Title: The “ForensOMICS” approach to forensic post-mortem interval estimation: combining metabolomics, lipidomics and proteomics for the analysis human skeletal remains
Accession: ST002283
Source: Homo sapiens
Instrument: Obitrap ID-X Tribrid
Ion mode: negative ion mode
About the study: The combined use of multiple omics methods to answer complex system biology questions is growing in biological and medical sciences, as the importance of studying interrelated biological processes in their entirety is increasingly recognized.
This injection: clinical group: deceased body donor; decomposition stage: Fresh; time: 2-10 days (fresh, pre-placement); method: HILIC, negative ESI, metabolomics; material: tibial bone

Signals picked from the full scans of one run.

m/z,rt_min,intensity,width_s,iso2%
522.389,2.84,3.1e4,5,-
474.156,2.85,1.6e5,9,-
877.764,2.85,1.5e5,4,-
471.378,2.85,1.5e5,6,-
686.562,2.85,1.3e5,5,-
357.278,2.85,1.3e5,7,-
591.282,2.85,1.3e5,8,-
504.342,2.85,1.2e5,8,-
422.111,2.85,1.1e5,14,-
678.478,2.85,1.1e5,9,-
1091.721,2.85,1.1e5,4,-
359.261,2.85,1.0e5,9,-
470.358,2.85,9.1e4,5,-
665.358,2.85,9.1e4,4,-
780.560,2.85,8.6e4,9,-
379.320,2.85,8.1e4,5,-
567.410,2.85,8.0e4,7,-
616.525,2.85,7.6e4,7,-
655.567,2.85,7.1e4,5,-
561.377,2.85,6.5e4,8,-
456.250,2.85,6.4e4,9,-
894.646,2.85,6.1e4,7,-
656.570,2.85,5.6e4,5,-
411.232,2.85,5.6e4,5,-
467.347,2.85,4.8e4,7,-
658.545,2.85,4.7e4,6,-
654.467,2.85,4.6e4,8,-
804.609,2.85,4.6e4,3,-
471.227,2.85,4.2e4,5,-
412.304,2.85,4.0e4,10,-
497.294,2.85,4.0e4,13,-
524.298,2.85,3.9e4,7,-
453.924,2.85,3.9e4,15,-
701.481,2.85,3.6e4,8,-
520.373,2.85,3.6e4,5,-
436.352,2.85,3.5e4,4,-
711.351,2.85,3.4e4,10,-
470.128,2.85,3.4e4,12,-
422.300,2.85,3.2e4,2,-
888.231,2.85,3.1e4,6,-
567.385,2.85,3.1e4,5,-
609.470,2.85,3.0e4,7,-
820.243,2.86,6.7e4,5,-
662.362,2.86,3.3e4,6,-
385.937,2.86,3.0e4,16,-
553.196,2.87,5.3e4,9,-
391.250,2.87,5.2e4,10,-
1104.968,2.87,4.3e4,5,-
610.265,2.87,3.7e4,5,-
395.201,2.87,3.4e4,7,-
961.621,2.88,1.4e5,5,-
411.204,2.88,1.3e5,7,-
653.464,2.88,1.2e5,8,-
580.383,2.88,1.2e5,10,-
752.256,2.88,1.1e5,6,-
547.179,2.88,1.0e5,8,-
437.265,2.88,9.5e4,8,-
730.542,2.88,9.4e4,4,-
377.294,2.88,9.3e4,9,-
495.295,2.88,9.2e4,4,-
485.209,2.88,8.4e4,6,-
463.325,2.88,7.9e4,11,-
878.768,2.88,7.9e4,6,-
781.563,2.88,6.8e4,7,-
757.158,2.88,6.6e4,6,-
659.448,2.88,6.5e4,5,-
473.307,2.88,6.1e4,15,-
927.782,2.88,6.0e4,7,-
665.427,2.88,5.9e4,7,-
783.429,2.88,5.7e4,7,-
983.604,2.88,5.5e4,5,-
475.324,2.88,5.3e4,7,-
647.455,2.88,5.2e4,5,-
680.481,2.88,4.7e4,7,-
571.334,2.88,4.7e4,9,-
676.462,2.88,4.6e4,12,-
678.251,2.88,4.4e4,5,-
721.454,2.88,4.3e4,4,-
468.180,2.88,4.1e4,8,-
662.419,2.88,3.9e4,7,-
419.300,2.88,3.7e4,5,-
358.282,2.88,3.7e4,5,-
699.463,2.88,3.4e4,7,-
362.939,2.88,3.3e4,15,-
715.442,2.88,3.2e4,7,-
837.606,2.88,3.1e4,8,-
925.419,2.88,3.0e4,4,-
840.564,2.88,3.0e4,9,-
603.410,2.89,1.5e5,5,-
615.166,2.89,1.2e5,10,-
491.316,2.89,9.3e4,8,-
689.170,2.89,9.1e4,8,-
453.320,2.89,7.8e4,5,-
747.527,2.89,7.4e4,8,-
397.305,2.89,7.0e4,7,-
479.192,2.89,6.9e4,8,-
612.298,2.89,6.8e4,11,-
536.882,2.89,6.6e4,3,-
621.183,2.89,6.5e4,7,-
751.140,2.89,5.8e4,10,-
919.403,2.89,5.6e4,9,-
468.895,2.89,5.5e4,12,-
695.446,2.89,5.3e4,6,-
851.415,2.89,4.9e4,7,-
663.468,2.89,4.9e4,5,-
518.367,2.89,4.4e4,4,-
696.445,2.89,4.4e4,7,-
987.389,2.89,4.2e4,8,-
945.483,2.89,4.0e4,5,-
396.889,2.89,3.4e4,9,-
400.907,2.89,3.4e4,15,-
751.496,2.89,3.4e4,12,-
635.502,2.89,3.3e4,6,-
574.310,2.89,3.0e4,4,-
462.368,2.89,3.0e4,4,-
588.895,2.90,1.5e5,41,-
401.148,2.90,6.9e4,8,-
377.248,2.90,5.6e4,13,-
498.305,2.90,5.4e4,10,-
380.181,2.90,3.9e4,9,-
537.320,2.90,3.7e4,11,-
422.219,2.90,3.6e4,7,-
476.157,2.91,9.1e4,9,-
683.153,2.91,7.4e4,10,-
429.177,2.91,5.8e4,9,-
452.310,2.91,5.1e4,16,-
466.363,2.91,4.8e4,5,-
592.280,2.91,4.6e4,8,-
704.493,2.91,4.6e4,7,-
718.363,2.91,4.0e4,13,-
705.495,2.91,3.5e4,5,-
666.431,2.91,3.2e4,7,-
791.418,2.91,3.1e4,11,-
485.336,2.92,1.1e5,7,-
437.336,2.92,1.1e5,5,25
593.426,2.92,1.0e5,5,-
471.157,2.92,9.2e4,9,-
449.159,2.92,9.2e4,10,-
473.155,2.92,7.7e4,9,-
633.471,2.92,7.6e4,11,-
435.321,2.92,6.8e4,5,-
727.497,2.92,6.7e4,6,-
528.290,2.92,6.3e4,13,-
572.341,2.92,5.8e4,7,-
709.487,2.92,5.3e4,14,-
775.531,2.92,5.3e4,4,-
457.388,2.92,5.2e4,4,-
398.089,2.92,5.1e4,11,-
641.477,2.92,5.0e4,8,-
581.426,2.92,4.6e4,6,-
586.357,2.92,4.4e4,15,-
589.284,2.92,4.1e4,8,-
588.283,2.92,4.1e4,4,-
532.822,2.92,4.0e4,3,-
639.459,2.92,3.9e4,15,-
384.175,2.92,3.2e4,8,-
385.305,2.92,3.0e4,3,-
458.877,2.93,1.6e5,11,-
526.865,2.93,1.5e5,8,-
679.477,2.93,1.5e5,6,-
763.571,2.93,1.1e5,7,-
487.341,2.93,1.0e5,5,-
594.852,2.93,9.0e4,9,-
402.143,2.93,8.4e4,7,-
606.544,2.93,8.1e4,4,-
618.350,2.93,7.9e4,15,-
521.325,2.93,7.2e4,6,-
642.375,2.93,5.6e4,31,-
727.439,2.93,4.9e4,5,-
825.145,2.93,4.6e4,9,-
464.834,2.93,4.6e4,5,-
644.195,2.93,4.4e4,5,-
555.351,2.93,4.3e4,5,-
687.562,2.93,4.2e4,7,-
600.810,2.93,3.7e4,5,-
807.583,2.93,3.6e4,4,-
511.336,2.93,3.2e4,4,-
375.273,2.93,3.0e4,19,-
522.354,2.94,1.1e5,5,-
452.860,2.94,7.1e4,11,-
425.336,2.94,6.7e4,6,-
449.268,2.94,6.4e4,7,-
369.299,2.94,4.2e4,8,-
888.613,2.94,4.1e4,2,-
689.391,2.94,3.6e4,10,-
725.481,2.94,3.4e4,14,-
806.623,2.95,5.2e4,15,-
524.367,2.95,3.6e4,5,-
658.506,2.95,3.6e4,4,-
564.388,2.95,3.6e4,10,-
712.506,2.96,1.2e5,7,-
439.282,2.96,1.1e5,5,-
395.264,2.96,1.1e5,6,-
541.372,2.96,8.5e4,5,-
486.343,2.96,6.9e4,8,-
411.268,2.96,6.9e4,5,-
728.494,2.96,6.7e4,7,-
438.287,2.96,6.2e4,7,-
423.321,2.96,5.9e4,6,-
498.345,2.96,4.4e4,4,-
